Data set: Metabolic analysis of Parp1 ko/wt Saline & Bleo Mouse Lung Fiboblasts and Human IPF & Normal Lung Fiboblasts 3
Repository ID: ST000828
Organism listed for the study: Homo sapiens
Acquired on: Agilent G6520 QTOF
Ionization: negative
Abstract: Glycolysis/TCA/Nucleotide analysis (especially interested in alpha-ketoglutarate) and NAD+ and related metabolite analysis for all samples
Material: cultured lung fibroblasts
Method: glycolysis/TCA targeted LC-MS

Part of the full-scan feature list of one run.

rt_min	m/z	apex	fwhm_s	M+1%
34.27	116.074	6.0e2	16	-
34.29	250.038	7.3e2	31	-
34.29	135.893	6.6e2	18	-
34.29	211.063	6.3e2	56	-
34.34	316.063	6.6e2	18	-
34.35	1008.005	1.0e3	19	-
34.35	183.002	6.9e2	14	-
34.35	593.977	6.5e2	15	-
34.37	305.018	1.1e3	28	-
34.37	176.989	9.6e2	15	-
34.37	345.010	5.8e2	24	-
34.37	157.084	5.4e2	7	-
34.39	286.913	7.8e2	21	-
34.39	195.033	6.8e2	14	-
34.39	286.104	5.0e2	7	-
34.40	223.019	7.4e2	47	-
34.42	299.001	9.8e2	9	-
34.42	242.178	6.0e2	13	-
34.44	209.067	9.2e2	47	-
34.44	195.904	5.5e2	19	-
34.45	271.083	7.8e2	4	-
34.45	94.924	5.2e2	23	-
34.47	999.007	8.9e2	10	-
34.47	305.247	7.9e2	9	-
34.47	312.909	6.2e2	10	-
34.47	242.215	5.7e2	11	-
34.49	345.084	7.7e2	17	-
34.49	262.062	6.4e2	15	-
34.49	242.173	6.0e2	8	-
34.50	129.088	8.5e2	9	-
34.50	1005.006	6.2e2	12	-
34.50	116.071	5.9e2	11	-
34.52	345.005	5.6e2	10	-
34.52	709.944	4.9e2	14	-
34.55	305.014	7.5e2	11	-
34.55	142.018	6.8e2	19	-
34.55	312.906	6.0e2	6	-
34.55	286.101	5.6e2	16	-
34.55	724.497	5.1e2	8	-
34.57	135.893	5.3e2	13	-
